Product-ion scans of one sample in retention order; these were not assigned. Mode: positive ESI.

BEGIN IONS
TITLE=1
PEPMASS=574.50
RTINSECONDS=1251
279.233 37
309.282 40
550.630 100
551.356 46
551.636 57
555.357 47
557.372 88
558.371 42
559.404 52
559.471 52
560.394 29
561.413 39
561.486 26
567.289 33
569.310 29
570.443 26
571.341 75
572.343 34
END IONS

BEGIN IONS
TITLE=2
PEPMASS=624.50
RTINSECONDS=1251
133.087 29
309.280 100
355.070 47
601.397 51
605.424 35
607.444 49
609.464 40
610.186 82
611.190 63
611.319 68
613.332 34
615.435 65
616.432 46
617.457 56
618.463 37
619.486 63
620.488 34
621.401 55
END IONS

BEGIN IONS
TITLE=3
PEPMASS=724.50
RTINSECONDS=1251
133.085 12
184.073 90
309.280 19
701.427 9
702.546 34
703.576 100
704.575 57
705.582 23
708.480 9
709.449 8
711.484 15
712.497 11
714.538 45
715.541 26
716.536 14
719.465 8
719.565 12
721.473 10
END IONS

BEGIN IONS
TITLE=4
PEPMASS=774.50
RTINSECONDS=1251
184.073 100
309.278 52
752.507 26
753.497 27
754.529 26
756.554 84
757.553 34
758.221 19
758.562 19
760.504 46
761.001 41
761.512 21
764.528 29
767.490 81
768.500 65
769.501 36
770.508 18
771.488 18
END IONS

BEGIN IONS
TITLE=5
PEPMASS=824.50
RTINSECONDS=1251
133.087 19
184.074 32
309.281 74
802.558 20
804.539 89
805.028 59
805.543 56
806.566 100
807.562 54
808.583 20
809.551 24
811.518 71
812.511 50
813.541 28
815.508 20
818.520 55
819.508 24
820.521 22
END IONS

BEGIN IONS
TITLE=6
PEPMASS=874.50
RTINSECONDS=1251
309.279 52
853.531 18
854.594 21
855.533 62
856.556 31
857.563 34
859.025 36
860.618 19
861.622 17
862.057 20
862.550 22
869.498 44
869.995 40
870.492 20
870.576 100
871.073 93
871.568 42
872.596 16
END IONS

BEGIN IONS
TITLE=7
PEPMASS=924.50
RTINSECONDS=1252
309.281 46
627.538 53
628.545 30
901.538 40
903.057 25
905.514 28
906.087 29
906.870 36
912.619 26
913.524 86
914.032 54
914.531 35
914.595 100
915.106 83
915.598 31
917.586 45
921.601 37
922.021 29
END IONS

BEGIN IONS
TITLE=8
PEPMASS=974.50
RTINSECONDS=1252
505.336 28
525.299 23
527.308 33
529.333 30
950.607 25
951.627 36
955.589 28
957.541 65
958.038 62
958.566 100
959.133 43
959.621 49
960.129 27
964.709 68
965.714 42
966.700 46
969.587 32
971.583 30
END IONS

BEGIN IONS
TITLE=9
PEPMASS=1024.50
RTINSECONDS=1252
543.289 51
567.288 56
1001.560 100
1002.072 100
1002.574 60
1002.674 47
1003.632 39
1004.501 39
1005.621 78
1008.638 39
1010.723 38
1013.645 92
1015.663 57
1016.636 40
1017.675 59
1019.633 56
1020.633 56
1021.580 60
END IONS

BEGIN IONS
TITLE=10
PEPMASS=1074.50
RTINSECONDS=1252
567.300 68
593.315 41
1050.728 65
1051.595 60
1052.594 56
1055.613 93
1057.639 61
1058.683 65
1061.589 48
1061.700 61
1062.727 61
1063.706 59
1065.660 47
1067.601 85
1067.767 65
1068.603 67
1069.583 100
1069.671 53
END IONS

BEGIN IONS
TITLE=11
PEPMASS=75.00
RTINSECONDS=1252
51.021 2
53.001 13
55.053 3
56.050 3
58.063 3
58.874 6
59.048 100
60.049 8
60.080 3
61.027 9
65.037 3
69.043 12
70.065 3
72.080 3
END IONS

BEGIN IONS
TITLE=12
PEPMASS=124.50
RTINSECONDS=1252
55.055 13
58.065 56
59.049 61
59.073 19
65.040 43
72.080 20
73.064 39
77.040 23
91.055 19
93.057 15
107.072 15
108.080 18
109.011 18
114.095 14
118.087 100
119.089 25
121.027 23
122.097 21
END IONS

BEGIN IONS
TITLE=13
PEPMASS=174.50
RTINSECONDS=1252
57.071 12
65.038 13
73.065 11
93.064 19
102.092 16
123.113 13
133.067 11
135.044 14
147.115 11
149.023 49
152.141 10
153.131 11
158.097 13
158.155 100
159.079 12
162.123 20
163.039 14
163.123 10
END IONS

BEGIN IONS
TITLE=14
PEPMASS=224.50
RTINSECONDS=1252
67.055 18
79.054 16
81.070 14
91.054 15
93.069 23
107.085 19
119.084 15
121.100 16
133.101 19
145.099 15
149.023 75
159.065 25
163.146 21
205.159 100
206.161 13
207.174 18
219.171 22
220.181 30
END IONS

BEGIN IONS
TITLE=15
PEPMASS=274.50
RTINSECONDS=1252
57.070 4
67.054 3
81.070 4
83.085 2
95.086 4
107.081 2
109.102 2
121.030 3
133.104 2
135.117 2
149.024 100
150.027 9
205.087 6
254.252 7
255.252 3
256.302 6
263.238 2
270.283 7
END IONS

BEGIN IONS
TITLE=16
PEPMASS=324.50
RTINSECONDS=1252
57.070 45
95.084 46
111.116 32
112.894 31
133.099 39
147.078 41
151.096 41
187.081 44
253.217 48
281.247 32
285.239 45
287.214 38
304.299 100
305.251 50
307.248 30
309.223 31
317.114 41
319.279 93
END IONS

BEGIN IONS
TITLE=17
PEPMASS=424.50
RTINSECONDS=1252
129.019 13
185.082 16
277.219 16
357.283 23
359.296 14
375.294 20
377.308 13
383.294 12
387.314 18
389.324 13
401.311 19
403.330 12
405.329 16
407.337 12
413.308 100
414.312 45
415.289 34
419.315 16
END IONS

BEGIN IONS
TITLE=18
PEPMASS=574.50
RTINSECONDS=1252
279.235 47
309.282 52
535.401 29
550.634 93
551.356 52
551.635 59
555.363 43
557.369 100
558.374 37
559.469 69
560.401 38
561.412 57
561.491 33
567.294 31
569.310 33
570.454 32
571.343 74
572.346 33
END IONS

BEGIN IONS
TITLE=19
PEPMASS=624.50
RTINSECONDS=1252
309.280 100
355.069 39
601.406 34
603.410 41
605.421 36
607.437 36
609.295 28
610.185 58
611.186 41
611.316 48
612.188 34
613.325 35
615.442 59
616.423 39
617.455 69
619.486 72
620.486 36
621.430 44
END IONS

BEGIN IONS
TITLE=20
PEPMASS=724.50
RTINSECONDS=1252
177.113 9
184.072 100
309.278 18
682.462 9
701.555 11
702.529 41
703.571 90
704.572 50
705.573 14
709.452 11
711.473 19
714.534 46
715.443 10
715.539 20
716.516 20
717.464 11
718.551 9
721.477 12
END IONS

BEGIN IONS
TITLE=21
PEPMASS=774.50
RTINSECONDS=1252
184.073 81
309.279 41
751.551 21
752.501 30
754.516 18
755.532 25
756.545 82
757.541 54
758.541 25
760.503 48
761.005 30
761.509 26
767.495 100
768.497 65
769.502 49
770.516 31
771.508 21
774.511 32
END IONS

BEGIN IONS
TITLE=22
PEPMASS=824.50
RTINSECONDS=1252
184.073 38
309.279 89
802.533 32
804.537 94
804.606 28
805.034 72
805.541 38
806.566 100
807.568 57
810.563 28
811.516 81
812.515 69
813.529 26
814.549 26
818.031 27
818.518 70
819.519 35
820.517 28
END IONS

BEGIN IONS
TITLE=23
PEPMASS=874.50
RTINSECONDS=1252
309.282 58
603.542 20
851.504 25
855.547 75
856.564 40
859.044 26
859.526 46
860.018 20
860.556 19
862.064 30
862.567 33
869.491 58
869.990 37
870.570 100
871.080 81
871.491 19
871.579 45
872.084 25
END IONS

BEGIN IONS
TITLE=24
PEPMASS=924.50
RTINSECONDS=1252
309.279 42
505.325 17
627.534 26
628.542 17
900.573 18
902.528 19
903.046 18
903.556 35
904.048 19
904.569 26
905.544 17
906.079 25
912.608 18
913.519 50
914.015 37
914.599 100
915.106 80
915.608 25
END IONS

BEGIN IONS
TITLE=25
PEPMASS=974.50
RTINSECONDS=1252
489.352 19
505.327 29
525.332 19
529.325 28
957.546 50
958.042 47
958.529 29
958.628 44
959.042 21
959.139 46
959.610 20
963.524 22
964.695 100
965.530 19
965.720 47
967.685 20
968.557 19
969.583 24
END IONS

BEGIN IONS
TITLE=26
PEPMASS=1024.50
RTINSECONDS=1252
541.278 44
543.284 55
549.354 52
569.291 42
1000.644 39
1001.573 96
1002.075 64
1002.567 100
1005.610 95
1006.529 39
1008.656 39
1009.655 48
1010.703 47
1011.673 89
1015.625 46
1016.665 39
1021.651 44
1022.500 54
END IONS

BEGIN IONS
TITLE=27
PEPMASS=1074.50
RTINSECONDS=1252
587.302 49
611.307 48
617.328 52
1053.695 53
1054.664 53
1055.223 49
1055.564 69
1055.634 51
1057.657 100
1059.618 55
1060.649 57
1061.677 96
1061.776 43
1066.656 59
1067.609 78
1068.652 43
1069.681 55
1070.678 49
END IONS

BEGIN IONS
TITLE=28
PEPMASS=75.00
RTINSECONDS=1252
52.033 4
53.000 12
53.037 5
55.052 2
58.029 2
58.878 3
59.048 100
60.048 6
61.026 10
63.996 3
65.036 4
69.044 13
70.065 5
72.080 4
END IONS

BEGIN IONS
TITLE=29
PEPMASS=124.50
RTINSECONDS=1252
55.055 9
58.067 24
59.049 100
59.073 19
65.040 30
72.081 24
73.066 28
77.039 13
79.053 13
91.056 16
93.035 9
107.079 11
108.080 20
114.091 9
118.086 87
119.089 18
121.031 26
122.095 23
END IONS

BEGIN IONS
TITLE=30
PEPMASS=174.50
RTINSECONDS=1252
55.054 11
57.069 10
91.052 18
93.062 9
102.090 10
107.047 10
115.055 10
135.045 12
135.105 15
145.098 9
149.023 34
150.027 10
157.087 13
158.101 24
158.153 100
159.158 22
162.124 9
171.110 12
END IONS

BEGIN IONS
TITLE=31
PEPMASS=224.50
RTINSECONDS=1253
81.070 22
91.055 21
93.071 29
95.086 25
107.086 21
119.086 20
129.067 21
131.085 20
145.100 21
149.024 100
159.065 29
163.148 26
177.127 30
205.158 99
207.167 24
217.103 28
219.177 23
220.179 36
END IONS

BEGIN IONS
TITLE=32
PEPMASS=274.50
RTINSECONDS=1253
57.069 4
67.053 3
81.069 4
95.084 4
121.027 3
123.114 2
149.022 100
150.025 13
205.084 8
254.246 8
255.253 3
256.298 7
263.236 2
270.281 3
END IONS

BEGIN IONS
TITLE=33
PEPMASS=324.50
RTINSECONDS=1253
95.084 34
111.117 30
112.895 28
133.086 26
147.081 54
151.098 27
199.169 24
253.223 62
263.236 25
285.234 34
289.270 28
301.142 24
304.303 100
308.247 45
314.336 24
317.118 33
319.289 57
321.240 36
END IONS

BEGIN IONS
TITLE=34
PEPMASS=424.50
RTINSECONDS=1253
129.019 10
185.081 12
259.155 9
277.219 16
357.280 14
375.292 11
377.303 10
387.318 16
389.315 9
395.298 10
401.307 12
403.333 11
405.336 10
411.321 11
413.307 100
414.311 36
415.309 25
419.312 14
END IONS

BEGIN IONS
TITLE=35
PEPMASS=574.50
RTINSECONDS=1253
279.235 41
309.280 38
517.393 31
519.405 28
535.397 28
550.633 91
551.371 36
551.638 53
555.355 43
557.371 100
558.375 45
559.395 52
559.472 50
560.474 28
561.491 42
567.293 28
571.340 66
572.346 31
END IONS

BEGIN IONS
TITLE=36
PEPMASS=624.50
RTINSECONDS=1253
133.085 26
309.279 100
310.281 26
355.069 37
601.389 37
603.404 35
605.419 35
607.414 44
609.465 30
610.181 54
611.182 31
611.314 50
613.315 32
615.438 58
616.423 45
617.451 75
619.478 82
621.416 37
END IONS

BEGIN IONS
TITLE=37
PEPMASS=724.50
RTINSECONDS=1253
184.073 84
309.276 20
503.304 8
701.556 10
702.532 42
703.570 100
704.472 9
704.574 46
705.576 15
708.492 12
709.460 12
711.488 13
714.531 39
715.545 23
716.486 10
717.470 8
717.570 9
719.544 9
END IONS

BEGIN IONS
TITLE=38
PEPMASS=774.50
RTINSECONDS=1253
184.074 100
309.280 61
751.543 27
752.545 19
754.540 18
756.548 82
757.547 43
758.560 26
760.213 18
760.499 50
761.007 40
761.506 26
764.545 18
767.490 79
768.491 65
769.503 37
770.522 20
774.511 23
END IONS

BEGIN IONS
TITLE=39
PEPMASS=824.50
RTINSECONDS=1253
184.073 35
309.278 84
310.281 20
803.530 24
804.540 100
805.040 60
805.542 61
806.569 89
807.575 48
808.545 24
811.519 69
812.529 40
813.525 31
815.506 23
816.518 21
818.036 20
818.516 54
820.537 27
END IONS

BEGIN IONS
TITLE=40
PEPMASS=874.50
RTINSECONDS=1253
309.282 37
577.518 19
603.544 16
854.551 17
855.539 41
856.553 22
857.543 24
859.536 27
861.502 16
862.064 18
862.572 25
866.506 15
869.502 29
869.990 20
870.570 100
871.074 72
871.580 36
872.063 15
END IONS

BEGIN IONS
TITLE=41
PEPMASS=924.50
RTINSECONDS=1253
309.277 53
627.525 69
901.512 47
903.045 49
903.551 41
904.056 27
905.522 30
906.636 34
912.610 47
913.510 100
914.009 60
914.522 49
914.590 81
915.005 27
915.087 86
915.499 32
915.610 64
922.015 29
END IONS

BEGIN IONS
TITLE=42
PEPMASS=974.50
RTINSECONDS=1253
543.273 24
950.616 31
952.600 24
955.564 31
956.664 21
957.542 63
958.042 53
958.570 79
959.072 23
959.132 30
959.630 37
960.116 27
960.587 32
964.707 100
965.716 29
966.687 29
967.631 18
969.633 44
END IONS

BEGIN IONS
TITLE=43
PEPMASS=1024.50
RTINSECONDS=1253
541.271 44
567.307 30
569.298 32
1001.470 34
1001.583 77
1002.063 58
1002.606 100
1003.138 50
1004.671 38
1008.679 38
1009.608 48
1013.671 38
1014.652 41
1016.698 37
1017.514 33
1018.647 33
1019.701 30
1022.731 37
END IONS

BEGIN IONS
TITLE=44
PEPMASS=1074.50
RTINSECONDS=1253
541.264 39
573.353 30
1051.580 36
1054.801 42
1055.715 33
1057.655 66
1058.671 60
1059.664 58
1060.570 35
1061.563 39
1062.613 41
1064.669 31
1066.575 29
1067.665 45
1068.674 29
1070.493 30
1071.597 100
1072.613 52
END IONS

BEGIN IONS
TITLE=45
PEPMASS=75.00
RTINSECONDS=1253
53.003 13
53.038 4
56.052 3
57.030 2
58.027 2
59.049 100
60.048 9
60.079 4
61.032 13
65.039 2
69.045 11
70.066 7
72.046 2
72.080 4
END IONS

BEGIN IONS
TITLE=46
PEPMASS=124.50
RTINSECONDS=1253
55.054 17
58.063 75
59.049 81
59.070 15
65.037 46
72.080 15
73.067 23
77.037 17
81.066 15
91.054 14
93.056 16
108.079 25
114.093 13
118.085 100
119.091 19
121.028 44
121.091 18
122.096 19
END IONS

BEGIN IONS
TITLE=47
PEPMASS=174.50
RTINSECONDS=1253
57.070 10
73.063 11
79.054 10
81.071 10
91.055 9
102.089 13
103.055 11
115.054 14
132.082 10
135.043 15
135.105 15
149.022 40
158.153 100
159.154 10
162.115 10
163.040 14
163.121 16
165.081 9
END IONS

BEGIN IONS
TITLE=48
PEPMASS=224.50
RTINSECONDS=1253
79.054 18
91.054 24
93.069 22
107.086 17
109.101 17
121.029 17
131.085 17
145.102 16
149.023 100
155.068 18
159.064 18
163.144 22
175.147 16
193.158 16
205.157 83
207.170 23
219.174 18
220.180 44
END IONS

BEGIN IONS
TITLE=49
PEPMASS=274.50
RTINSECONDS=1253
57.070 4
67.055 3
81.070 3
95.086 3
107.085 2
121.030 4
133.097 2
149.023 100
150.027 14
205.086 6
245.226 3
254.248 9
256.298 6
263.235 4
270.277 3
271.289 2
END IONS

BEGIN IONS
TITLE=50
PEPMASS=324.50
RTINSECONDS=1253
69.069 41
95.086 50
111.117 53
133.097 42
147.081 92
151.098 81
199.171 55
253.220 100
285.238 46
287.242 58
301.146 46
304.305 97
305.255 48
307.238 57
315.233 46
317.126 55
317.254 43
319.286 75
END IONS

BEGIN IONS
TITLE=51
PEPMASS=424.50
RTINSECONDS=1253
129.017 8
185.079 10
277.216 15
357.275 9
359.296 9
367.299 9
375.286 8
377.301 8
387.310 15
389.329 9
395.294 9
403.332 11
405.328 14
413.303 100
414.306 48
415.308 22
419.306 15
421.343 8
END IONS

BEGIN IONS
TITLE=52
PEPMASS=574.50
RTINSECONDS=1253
279.233 42
309.280 43
519.405 26
535.400 28
550.628 100
551.362 52
551.633 51
555.354 42
557.371 91
558.372 46
559.391 50
559.468 50
561.407 36
561.489 30
563.315 29
563.406 29
571.337 56
572.340 33
END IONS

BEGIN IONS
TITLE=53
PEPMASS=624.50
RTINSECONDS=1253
309.277 100
355.070 45
601.394 44
603.409 37
605.418 67
607.443 54
609.450 37
610.182 73
611.186 44
611.316 53
613.324 47
615.433 63
616.432 39
617.449 60
618.452 37
619.477 93
620.489 56
621.411 68
END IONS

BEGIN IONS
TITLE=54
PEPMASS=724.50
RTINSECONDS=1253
133.086 10
184.073 80
309.277 15
503.308 10
547.337 9
701.396 10
702.538 44
703.574 100
704.574 44
705.574 14
707.523 10
711.480 23
714.535 29
715.543 11
716.486 14
716.547 10
718.489 9
719.553 12
END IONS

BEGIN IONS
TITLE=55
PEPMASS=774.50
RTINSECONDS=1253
133.086 17
184.075 95
309.280 58
751.562 33
752.510 32
754.543 22
756.556 62
757.554 40
758.574 27
760.516 38
761.009 32
761.514 21
765.523 22
767.497 100
768.508 67
769.515 44
770.522 30
774.510 17
END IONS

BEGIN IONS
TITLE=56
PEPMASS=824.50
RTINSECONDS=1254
184.073 26
309.280 73
310.279 21
796.021 25
804.537 100
805.032 47
805.537 57
806.567 61
807.568 46
810.547 19
811.522 60
812.524 40
813.529 24
815.501 25
818.037 18
818.519 56
819.515 24
820.537 25
END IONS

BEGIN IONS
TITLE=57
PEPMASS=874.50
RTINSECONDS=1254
309.279 46
604.536 14
855.546 47
856.558 21
857.556 20
859.017 18
859.535 25
860.026 18
861.519 15
862.047 19
862.562 29
866.511 16
869.490 39
869.996 20
870.567 100
871.075 84
871.574 49
872.569 13
END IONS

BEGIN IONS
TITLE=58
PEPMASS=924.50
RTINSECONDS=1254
309.277 70
627.535 59
901.545 26
903.052 32
903.544 40
905.014 30
905.514 25
906.591 35
907.493 34
908.590 27
908.844 28
913.505 46
914.017 50
914.516 56
914.596 100
915.095 80
915.604 58
921.981 25
END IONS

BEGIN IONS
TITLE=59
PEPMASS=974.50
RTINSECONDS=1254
309.288 29
505.331 28
529.329 44
557.371 29
561.304 30
957.552 76
958.045 69
958.550 33
958.630 33
959.125 53
959.567 29
964.711 100
965.716 45
966.715 33
967.669 29
969.592 45
971.628 34
972.519 30
END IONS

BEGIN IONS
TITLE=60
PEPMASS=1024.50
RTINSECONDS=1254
541.279 28
543.286 39
571.344 38
579.364 28
1001.579 100
1002.074 69
1002.678 38
1003.172 35
1006.751 36
1007.577 34
1009.979 31
1010.717 44
1015.656 36
1016.674 31
1017.604 41
1019.513 49
1019.734 49
1020.646 41
END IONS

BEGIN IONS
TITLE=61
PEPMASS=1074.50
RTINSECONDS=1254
541.253 27
557.420 29
564.294 33
1051.539 27
1052.970 36
1055.832 30
1057.679 100
1058.835 33
1059.695 33
1061.167 27
1061.575 28
1061.677 63
1062.633 50
1064.632 50
1067.680 35
1068.624 34
1068.789 34
1069.618 37
END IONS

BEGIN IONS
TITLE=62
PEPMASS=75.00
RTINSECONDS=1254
51.024 4
53.002 16
53.039 6
54.003 3
57.033 2
59.049 100
60.048 7
60.079 4
61.033 7
66.047 3
69.045 12
72.078 4
END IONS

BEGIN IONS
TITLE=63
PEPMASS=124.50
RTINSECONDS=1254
55.054 11
58.064 50
59.049 100
59.072 27
65.037 37
69.069 12
70.065 13
72.080 23
73.065 25
77.037 25
78.034 13
79.052 17
91.052 21
108.080 18
114.091 26
118.086 96
121.027 36
122.096 27
END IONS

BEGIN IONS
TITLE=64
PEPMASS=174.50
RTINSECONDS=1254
77.037 17
81.067 10
91.052 15
93.062 10
95.084 14
102.088 19
133.099 13
135.042 17
135.106 15
144.080 10
149.022 43
152.139 11
158.094 22
158.152 100
159.157 12
162.123 11
163.037 18
163.123 13
END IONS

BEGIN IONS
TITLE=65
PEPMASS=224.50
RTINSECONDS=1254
55.053 13
95.084 13
119.086 17
121.028 12
135.116 15
145.100 14
149.022 100
159.063 21
161.131 13
163.146 14
177.126 13
204.141 15
205.158 71
206.161 18
214.090 19
217.104 12
219.173 16
220.181 26
END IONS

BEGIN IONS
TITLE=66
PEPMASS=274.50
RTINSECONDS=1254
57.070 4
67.054 3
81.070 3
95.086 3
107.079 2
121.029 5
135.119 2
149.024 100
150.026 16
201.045 2
205.087 7
251.203 2
254.249 7
256.300 7
263.240 2
270.279 4
END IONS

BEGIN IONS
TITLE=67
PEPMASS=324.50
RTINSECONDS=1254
57.069 39
95.086 35
107.079 40
111.116 43
123.118 39
133.102 36
147.081 44
151.100 38
199.172 45
253.218 87
281.251 45
285.247 67
291.237 35
299.260 40
304.304 100
309.280 34
313.273 33
319.280 77
END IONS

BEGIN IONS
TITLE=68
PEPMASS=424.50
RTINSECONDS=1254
129.019 7
185.082 10
277.215 16
313.271 12
329.160 7
357.279 7
367.298 8
375.291 7
377.305 8
387.314 16
395.296 9
401.304 11
403.234 6
405.330 12
413.305 100
414.308 38
415.302 21
421.345 7
END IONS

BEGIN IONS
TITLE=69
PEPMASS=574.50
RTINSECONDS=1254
279.234 45
309.279 45
517.387 24
519.405 25
550.629 91
551.362 45
551.634 55
555.362 31
557.375 100
558.370 39
559.394 72
559.468 39
560.399 39
561.477 46
563.312 30
567.275 26
570.449 26
571.338 51
END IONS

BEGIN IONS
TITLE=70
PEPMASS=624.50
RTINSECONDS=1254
309.279 100
355.070 35
603.404 38
605.434 32
607.439 31
609.454 32
610.187 57
611.177 34
611.313 49
612.184 32
613.336 33
615.345 31
615.446 59
616.433 33
617.458 41
619.484 87
620.477 36
621.439 55
END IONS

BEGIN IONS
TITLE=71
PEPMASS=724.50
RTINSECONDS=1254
133.085 10
177.112 9
184.073 83
309.279 19
503.312 7
547.331 9
702.538 58
703.572 100
704.578 48
705.579 20
708.478 9
711.495 15
712.503 13
713.477 9
714.526 22
715.524 23
716.476 9
717.596 7
END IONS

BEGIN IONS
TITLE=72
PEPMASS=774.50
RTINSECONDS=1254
133.087 20
184.075 99
309.280 64
752.503 44
753.478 22
756.553 68
757.555 39
760.510 50
761.015 39
761.519 28
764.517 20
767.500 100
768.508 73
769.515 34
770.521 21
771.496 22
772.518 22
774.508 35
END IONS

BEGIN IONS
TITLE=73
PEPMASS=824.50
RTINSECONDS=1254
184.072 27
309.279 77
310.279 22
804.532 100
805.036 63
805.531 51
806.562 95
807.574 50
810.567 29
811.518 82
812.519 51
813.522 31
815.003 21
818.030 28
818.518 56
819.520 28
820.510 29
821.550 19
END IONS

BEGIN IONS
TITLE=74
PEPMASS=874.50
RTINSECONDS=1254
309.280 79
603.539 26
855.566 37
856.557 42
857.554 31
859.038 29
859.528 43
860.548 24
862.053 34
862.557 28
863.538 22
866.523 35
869.487 30
869.990 28
870.571 100
871.075 100
871.578 66
872.568 22
END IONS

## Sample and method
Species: Homo sapiens
Acquired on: TripleTOF 5600+
Study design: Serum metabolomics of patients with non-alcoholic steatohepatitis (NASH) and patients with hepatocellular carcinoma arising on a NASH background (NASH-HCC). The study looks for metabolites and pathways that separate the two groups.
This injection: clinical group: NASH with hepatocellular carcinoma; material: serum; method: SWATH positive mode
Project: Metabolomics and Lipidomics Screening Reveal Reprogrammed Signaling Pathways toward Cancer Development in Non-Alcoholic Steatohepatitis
